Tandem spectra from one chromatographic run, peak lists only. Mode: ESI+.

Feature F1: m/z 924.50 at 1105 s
920.5764 91
919.4934 58
918.6006 83
918.4465 54
914.5460 63
911.6522 63
907.5799 49
907.5109 63
906.5593 100
906.4691 46
905.5273 100
905.2751 68
904.1757 73
903.6238 44
901.4570 56
888.2224 58
692.3590 64
616.1717 46

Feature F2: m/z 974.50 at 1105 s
964.5948 66
964.3316 37
963.5511 37
962.6221 37
959.3124 56
958.5729 74
956.5015 100
734.3589 49
706.1097 44
616.1702 59
581.2677 52
560.3103 54
544.3317 34
528.5292 33
489.2709 42
468.5634 49
114.8912 42
112.8943 61

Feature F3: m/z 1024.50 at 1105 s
1017.6075 43
1017.4672 43
1016.6392 67
1015.5855 35
1011.5269 100
1011.0139 37
1010.6323 43
1009.5860 32
1008.5522 91
1007.3759 38
1006.6327 37
1005.4628 38
1004.6566 43
1004.3522 32
1001.8029 43
1001.4871 75
602.3769 37
560.3088 44

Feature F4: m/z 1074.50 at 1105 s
1072.5912 93
1070.6294 54
1069.5336 54
1065.4991 82
1063.6317 70
1062.8887 62
1062.5446 100
1059.7074 62
1059.2316 77
1058.7169 77
1057.6003 62
1055.5767 84
1054.5007 61
1053.6409 69
1022.9709 68
990.1127 67
694.3618 56
616.1819 62

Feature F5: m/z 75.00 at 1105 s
72.0763 2
72.0451 2
71.0477 3
70.0645 4
70.0416 4
69.0452 17
61.0288 6
60.0811 7
60.0474 5
59.0505 100
58.0277 5
56.0496 4
55.0527 4
53.0380 6
53.0017 12
51.0247 3

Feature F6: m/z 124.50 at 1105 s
122.0963 11
121.0301 22
119.0882 12
118.0871 100
115.0673 10
114.0943 7
108.0759 7
91.0522 9
81.0684 8
77.0383 8
73.0652 24
72.0803 16
70.0657 11
67.0494 7
65.0392 20
59.0723 18
59.0483 31
58.0653 73

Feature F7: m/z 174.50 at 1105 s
171.0965 13
170.0938 22
165.0707 12
163.1211 11
163.0393 20
162.1142 15
158.1552 100
158.0960 11
149.0244 48
135.0451 27
130.0695 12
121.0296 15
107.0830 11
107.0488 11
102.0907 14
91.0542 12
79.0521 17
73.0648 12

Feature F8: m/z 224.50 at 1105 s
220.1844 25
219.1739 19
217.1102 19
206.1614 22
205.1600 91
177.1270 21
165.0547 22
159.0666 25
149.0225 100
145.1024 23
121.0271 20
95.0870 20
93.0695 33
91.0534 27
79.0545 19
77.0372 20
73.0638 19
57.0703 19

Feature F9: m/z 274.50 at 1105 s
270.3117 9
256.2966 11
253.1774 8
247.2258 4
239.1600 7
235.1440 7
205.0849 5
201.0458 4
193.1214 14
165.1260 10
151.1078 5
150.0250 13
149.0221 100
147.1129 4
133.0976 4
107.0745 4
81.0684 4
57.0689 5

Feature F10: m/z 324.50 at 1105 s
321.2399 18
319.2236 12
317.2061 36
313.2357 18
313.1196 13
309.1934 14
305.3016 15
304.2985 44
304.2359 11
303.2288 21
292.2563 20
291.2504 100
163.0757 16
151.0943 37
147.0780 43
133.0844 23
112.8943 15
89.0590 18

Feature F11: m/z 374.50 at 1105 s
367.2317 9
365.2017 13
364.2664 11
363.2481 14
357.2643 18
355.2268 17
352.3143 10
351.2022 11
339.2547 10
336.2836 29
335.2806 100
239.1515 10
195.1219 20
177.1127 15
163.0753 27
149.0234 36
133.0868 29
89.0597 21

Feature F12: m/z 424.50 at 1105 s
418.2710 37
417.2607 100
413.2750 21
411.3151 20
409.2995 22
408.2844 16
407.2852 38
401.1998 16
400.3436 32
391.2794 30
375.2886 23
373.2756 15
357.2805 17
279.2331 68
221.1538 30
185.1211 17
161.1321 16
133.0860 21

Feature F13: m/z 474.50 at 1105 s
467.3495 42
467.2756 50
466.3575 39
465.3566 95
464.3080 33
463.3336 53
462.2888 37
461.2859 100
459.2965 23
451.3550 32
451.3023 26
450.3444 31
447.3442 32
445.1172 33
429.0849 29
341.0192 33
291.2298 38
279.2332 24

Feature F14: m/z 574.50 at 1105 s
572.3626 81
571.3388 100
565.3483 18
564.3265 14
563.3389 24
562.3284 16
561.3180 44
560.3070 57
556.4205 60
555.3617 45
539.3734 22
513.4178 31
512.4156 90
512.3053 25
495.3882 25
489.3141 42
227.2005 20
184.0730 14

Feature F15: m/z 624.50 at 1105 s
622.4457 68
621.4397 46
621.3639 53
620.4422 100
617.1863 22
616.1750 52
612.1926 25
611.1876 42
610.1860 67
608.3768 21
603.4045 34
600.4568 24
557.4454 42
556.4449 96
539.4149 27
533.3474 57
512.3073 38
355.0705 41

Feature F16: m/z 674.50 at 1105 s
666.4595 19
665.4644 44
665.3829 8
664.4615 100
663.3896 10
651.2582 14
647.4360 18
621.3920 9
616.1692 13
601.4689 14
600.4678 32
586.3773 6
585.3787 23
583.4413 7
577.3703 19
489.3026 12
391.3373 8
133.0856 6

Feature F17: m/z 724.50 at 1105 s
713.4463 6
710.4913 22
709.4921 53
708.4921 100
701.3784 6
692.4682 8
691.4589 17
665.4263 8
645.5053 7
644.4922 18
624.3359 7
623.3325 14
621.4016 11
586.3829 9
585.3790 13
391.3318 7
277.2152 7
184.0736 12

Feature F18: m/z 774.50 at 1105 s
771.3566 7
770.5398 6
768.5056 10
762.2545 7
761.2636 8
760.2245 12
759.2390 19
758.5670 6
758.2311 6
757.5465 7
756.5574 15
754.5110 18
754.4396 6
753.5152 59
752.5194 100
735.4886 10
688.5214 16
184.0725 26

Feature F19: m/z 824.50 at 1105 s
822.5521 23
821.5472 23
820.5141 65
819.4766 27
818.4771 43
817.4733 96
813.5216 16
812.5423 21
811.5228 22
808.5797 15
807.5652 59
806.5739 100
805.5425 15
804.5632 28
801.5214 22
732.5627 25
552.5106 13
184.0729 35

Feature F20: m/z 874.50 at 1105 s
872.5402 63
871.4441 55
871.3755 89
870.5720 68
869.5014 54
868.5076 51
868.4303 63
862.5087 80
861.4897 100
859.5236 80
855.4838 51
853.5618 82
853.4373 57
850.5925 51
797.2076 49
678.4007 53
586.4866 52
579.5284 49

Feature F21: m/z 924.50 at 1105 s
922.4890 54
922.4312 36
921.5055 100
919.5121 55
918.5344 36
915.5416 59
914.5526 69
913.4827 48
910.4058 32
910.2286 42
908.4335 64
907.5129 34
906.8955 35
906.5371 85
906.2558 39
905.5168 58
902.4004 39
560.2996 36

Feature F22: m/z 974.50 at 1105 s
972.5121 62
972.3913 62
972.1201 56
969.4870 87
968.5814 62
964.4684 83
961.7372 62
961.3806 62
960.5026 69
959.6166 55
959.4266 79
956.4175 96
955.5588 82
951.5278 52
951.4292 96
902.1683 100
694.3657 65
560.3099 58

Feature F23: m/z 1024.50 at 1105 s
1019.6403 80
1018.5807 53
1016.9274 40
1015.5548 40
1014.4657 46
1013.5128 47
1010.4327 46
1009.5446 47
1008.9897 46
1008.4964 67
1007.5596 100
1005.4811 59
1004.4194 50
1003.5701 50
581.2560 45
563.2017 69
560.2988 97
548.3155 47

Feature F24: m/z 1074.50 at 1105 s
1072.2972 47
1069.4966 47
1067.6646 100
1066.5013 57
1065.6068 75
1063.5396 66
1061.5660 57
1059.6682 75
1058.6034 52
1058.0829 94
1057.5673 75
1056.7327 85
1054.8474 80
1054.5028 56
1053.5399 66
1024.0508 56
560.3026 65
548.3190 68

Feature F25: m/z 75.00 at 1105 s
72.0812 4
72.0392 4
69.0432 25
68.0494 3
67.0535 4
65.0372 5
61.0314 6
60.0777 7
60.0450 6
59.0478 100
58.8688 8
56.0472 3
55.0523 3
53.9994 4
53.0378 5
53.0016 11
52.0262 3
51.0235 3

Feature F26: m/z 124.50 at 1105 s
122.0956 9
121.0312 27
120.0846 10
119.0896 15
118.0868 100
109.0078 13
103.0553 8
93.0575 15
80.0507 9
79.0540 19
77.0397 15
73.0651 17
72.0804 10
70.0661 8
65.0387 32
59.0724 29
59.0491 54
58.0657 93

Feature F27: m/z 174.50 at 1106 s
171.1427 17
170.0941 15
169.0767 13
163.0385 18
162.1135 23
159.1560 13
158.1535 100
158.0970 26
156.0832 16
149.0212 47
135.0426 28
133.0635 16
117.0648 23
107.0477 19
102.0925 13
91.0526 13
77.0377 15
73.0633 15

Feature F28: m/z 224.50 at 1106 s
220.1787 26
219.1773 20
217.1058 21
214.0863 17
207.1642 19
206.1581 25
205.1565 68
199.1662 16
165.1253 20
165.0536 25
159.0646 24
149.0205 100
147.0740 16
145.0987 16
129.0666 23
119.0848 18
93.0681 18
57.0697 17

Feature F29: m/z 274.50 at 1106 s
270.3158 7
256.2988 11
253.1777 6
251.1973 3
247.2204 3
239.1684 3
235.1312 3
205.0860 7
201.0464 3
193.1221 6
165.1274 7
151.1065 3
150.0265 10
149.0234 100
121.1001 3
121.0280 5
107.0692 2
57.0693 3

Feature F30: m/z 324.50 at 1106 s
321.2465 14
319.2953 14
317.2084 21
317.1163 13
313.2349 21
307.2276 14
305.3004 12
304.3013 73
292.2606 20
291.2522 100
277.2185 17
212.2371 13
151.0968 42
147.0814 64
145.1018 12
133.0864 21
112.8961 14
89.0606 18

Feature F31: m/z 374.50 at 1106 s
365.1365 12
364.2615 16
363.2531 21
357.2621 24
356.3498 16
355.2291 20
352.3087 13
336.2831 28
335.2797 100
333.2470 12
327.2428 14
239.1547 13
195.1233 18
177.1143 13
163.0769 21
149.0246 32
133.0859 34
89.0598 22

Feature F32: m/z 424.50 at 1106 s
421.2307 33
418.2656 20
417.2627 100
413.2738 21
412.3260 27
411.3129 23
409.2949 31
408.2862 25
407.2725 55
401.2947 23
400.3378 52
391.2781 26
375.2928 22
280.2372 24
279.2302 78
221.1519 44
161.1309 22
133.0854 23

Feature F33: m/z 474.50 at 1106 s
468.3714 30
467.3549 28
467.2733 49
466.3480 42
465.3568 100
464.3045 41
463.3370 50
462.2920 33
461.2912 92
451.3516 64
450.3529 25
447.3444 28
445.1202 37
429.3310 30
429.0887 27
341.0169 35
291.2268 30
279.2288 29

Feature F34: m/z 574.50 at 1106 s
572.3573 72
571.3401 100
565.3347 22
562.3194 21
561.3167 28
560.3112 58
559.2821 25
557.3606 16
556.4329 26
556.3755 19
555.3576 51
539.3820 23
513.4160 27
512.4150 83
512.3136 25
495.3899 33
489.3183 27
227.2005 21

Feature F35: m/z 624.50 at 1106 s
622.4389 64
621.4388 41
621.3618 29
620.4375 100
616.1746 41
612.1865 26
611.1802 41
610.1801 52
607.2280 23
605.3942 17
603.4131 26
600.4540 22
557.4409 28
556.4432 90
539.4113 19
533.3445 36
512.3047 44
355.0701 32

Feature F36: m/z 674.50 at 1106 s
667.3842 12
666.4623 14
665.4614 52
664.4587 100
663.3930 9
651.2547 18
648.4424 8
647.4337 24
621.3975 12
616.1779 11
601.4650 17
600.4653 47
585.3728 26
583.4424 7
578.3754 8
577.3659 23
391.3355 10
133.0847 7

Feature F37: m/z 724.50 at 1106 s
716.4504 5
715.4808 6
713.4572 5
710.4901 17
709.4913 48
709.4155 7
708.4908 100
703.5727 6
701.3749 9
691.4594 11
645.4964 10
644.4882 28
623.3353 14
621.3989 17
586.3782 13
585.3764 15
489.3034 5
184.0731 14

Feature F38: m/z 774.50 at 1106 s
770.5140 8
768.4946 9
767.3613 6
760.2397 10
759.2344 13
758.5390 8
758.2161 8
757.5549 10
756.5433 15
755.5123 10
754.4896 20
753.5214 57
752.5122 100
735.4785 10
709.4411 8
689.5224 8
688.5129 19
184.0712 41

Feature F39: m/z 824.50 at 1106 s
822.5413 15
821.5344 22
820.5215 80
819.4576 12
818.4767 23
817.4656 77
814.5374 16
812.5368 33
811.5222 15
808.5712 15
807.5759 36
807.4514 15
806.5641 100
805.4360 13
804.5581 24
803.4617 15
732.5494 19
184.0722 34

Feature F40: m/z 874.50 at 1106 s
871.5573 32
871.3954 28
870.5434 58
865.5833 27
863.6414 38
863.5228 48
862.5226 53
861.4957 100
858.3877 32
857.4851 34
856.5667 41
855.4808 29
855.3839 28
853.4872 46
851.4880 31
850.5536 32
776.5732 35
548.3101 34

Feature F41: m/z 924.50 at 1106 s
922.7857 42
921.9990 57
920.4470 38
919.6127 40
918.0899 50
916.6100 42
915.4398 61
914.5324 48
912.2318 62
910.5630 38
907.5554 41
906.5071 48
906.2640 62
905.5304 100
902.5198 58
878.2561 45
826.2878 40
694.3486 45

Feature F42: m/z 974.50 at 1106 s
972.6638 64
969.4773 61
969.3491 93
965.6044 58
964.2972 58
963.4924 69
962.9603 58
961.5261 78
960.5397 90
959.3043 69
958.5609 70
957.3807 58
954.4142 52
952.3973 78
951.4521 72
914.2236 56
616.1765 100
561.3185 51

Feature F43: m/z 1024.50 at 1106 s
1022.8316 57
1022.6724 57
1022.4960 57
1021.6351 50
1019.9791 57
1015.5344 57
1012.9239 64
1008.9321 57
1008.5778 86
1008.2459 50
1006.7028 100
1006.6375 53
1003.4612 53
1002.5724 57
1001.6113 78
1001.5590 64
560.3040 69
548.3170 55

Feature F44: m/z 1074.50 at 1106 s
1069.6136 37
1069.5250 31
1065.6398 48
1063.8467 100
1063.5770 45
1063.3749 33
1062.5428 43
1060.6243 33
1059.4713 37
1057.7069 49
1057.3441 33
1052.7157 58
1051.6963 58
1051.5797 37
942.1741 35
560.3119 33
548.3173 79
546.3160 39

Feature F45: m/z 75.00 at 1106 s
72.0799 10
70.0659 9
69.0445 17
67.0546 2
65.0394 6
61.0327 9
60.0806 3
60.0502 2
59.0497 100
58.0656 6
58.0276 4
57.0753 3
57.0316 2
56.0490 2
55.0547 2
53.0383 4
53.0031 15

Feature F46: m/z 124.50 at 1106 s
122.0902 11
121.0260 16
120.0788 15
119.0875 19
118.0852 100
109.0728 13
107.0679 15
103.0529 9
100.0756 8
95.0592 9
91.0531 14
77.0375 14
73.0642 25
72.0808 12
65.0378 30
59.0713 29
59.0484 57
58.0636 84

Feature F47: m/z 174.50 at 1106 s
163.1265 19
163.0389 18
162.1143 29
161.0974 13
158.1544 100
158.0929 27
152.1424 19
151.1087 16
149.0220 37
135.0435 48
133.0663 37
130.0635 16
107.0473 18
105.0687 17
102.0910 22
73.0639 18
65.0380 14
57.0690 13

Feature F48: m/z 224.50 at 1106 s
222.1116 18
220.1836 25
217.1042 32
208.1687 15
207.1636 24
205.1580 70
203.1431 20
193.1166 15
165.0520 29
159.0660 39
158.0274 20
149.0215 100
145.0987 16
133.0983 16
131.0829 15
130.0709 15
119.0834 16
93.0672 16

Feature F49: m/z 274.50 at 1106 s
270.3185 7
256.3002 8
253.2173 3
253.1830 8
239.1646 4
235.1694 4
205.0861 6
193.1214 12
165.1286 7
151.1101 4
150.0258 11
149.0233 100
147.1164 3
133.1001 4
121.0277 3
119.0847 5
95.0849 3
57.0701 5

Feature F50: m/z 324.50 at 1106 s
321.2499 16
317.2116 33
317.1152 16
313.2357 19
309.2255 24
305.3082 19
304.3029 58
303.2280 17
292.2578 19
291.2508 100
279.2392 17
277.2151 15
163.0763 17
151.0954 32
147.0813 54
133.0888 22
112.8951 17
89.0599 16

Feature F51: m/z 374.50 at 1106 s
365.2797 16
364.2566 12
363.2525 19
361.1870 13
357.2604 20
355.2192 17
351.1968 17
337.2655 13
336.2830 24
335.2799 100
303.2311 11
239.1503 12
195.1249 13
163.0736 25
149.0217 39
133.0857 27
112.8940 11
89.0592 30

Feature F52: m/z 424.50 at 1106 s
418.2696 25
417.2619 100
411.3134 25
409.2970 28
408.2800 25
407.2799 39
403.3237 19
401.3404 33
401.1910 19
400.3423 75
391.2885 23
390.2698 19
279.2299 78
261.1980 20
221.1519 42
161.1298 20
133.0853 28
85.0282 23

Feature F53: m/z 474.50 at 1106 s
468.2859 24
467.3607 28
467.2720 60
466.3615 26
465.3558 100
464.3043 54
463.3344 44
461.2917 89
459.2979 31
452.3623 30
451.3582 42
450.3533 28
447.3371 29
445.1131 30
341.0167 31
291.2286 33
279.2296 26
184.0692 30

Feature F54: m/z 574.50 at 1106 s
572.3563 79
571.3388 100
569.3143 16
565.3256 21
564.4330 18
563.3201 20
561.3217 31
560.3040 63
557.3893 19
556.4255 49
555.3520 58
539.3903 25
517.3819 17
513.4109 38
512.4110 66
512.3062 21
495.3821 27
489.3206 38

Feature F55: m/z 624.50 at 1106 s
622.4359 49
621.4294 46
621.3601 29
620.4359 100
617.1713 20
616.1691 47
612.1754 22
611.1878 26
610.1807 48
607.2288 19
603.4032 37
600.4566 17
557.4366 23
556.4355 56
533.3400 23
512.3036 25
355.0672 35
341.3023 18

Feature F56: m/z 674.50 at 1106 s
666.4669 16
665.4626 40
665.3786 7
664.4576 100
663.4084 11
651.2450 13
647.4274 21
621.3912 7
616.1668 9
601.4648 17
600.4659 45
586.3716 7
585.3758 25
578.3728 7
577.3688 18
489.2928 11
391.3301 10
133.0846 7

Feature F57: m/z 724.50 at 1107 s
721.2983 6
711.4151 5
710.4818 23
709.4909 59
708.4844 100
706.5284 7
705.4868 5
703.5612 5
691.4526 11
665.4236 6
645.5039 7
644.4875 21
623.3318 18
621.3918 12
607.3566 5
586.3836 13
585.3766 12
184.0709 15

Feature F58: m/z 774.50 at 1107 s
770.5145 14
768.4792 8
760.5706 7
760.2419 8
759.2512 17
758.5580 10
758.2150 14
756.5525 21
755.5207 10
754.5228 14
753.5139 67
752.5099 100
739.5656 7
736.4845 7
735.4855 9
689.5182 10
688.5168 30
184.0729 39

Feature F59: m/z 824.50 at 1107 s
822.5202 16
821.5188 23
820.5210 60
819.4641 17
818.4728 28
817.4657 47
814.5764 10
814.5279 14
812.5068 10
811.5145 20
809.5783 14
808.5827 24
807.5651 60
806.5628 100
805.5537 15
804.5415 15
732.5454 18
184.0725 29

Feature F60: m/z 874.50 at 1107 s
870.5426 33
869.4850 26
865.5059 72
862.6096 46
861.4946 100
858.5372 43
857.4939 35
857.2165 34
856.4425 50
855.4311 33
854.5544 50
853.5652 29
851.3058 37
850.5774 31
802.4423 33
777.5853 45
776.5871 44
577.5056 31

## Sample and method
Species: Homo sapiens
Instrument: TripleTOF 5600+
Study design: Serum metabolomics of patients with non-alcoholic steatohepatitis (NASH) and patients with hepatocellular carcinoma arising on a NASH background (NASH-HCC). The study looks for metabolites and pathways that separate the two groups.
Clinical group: NASH with hepatocellular carcinoma
Material: serum
Method: SWATH positive mode
Study: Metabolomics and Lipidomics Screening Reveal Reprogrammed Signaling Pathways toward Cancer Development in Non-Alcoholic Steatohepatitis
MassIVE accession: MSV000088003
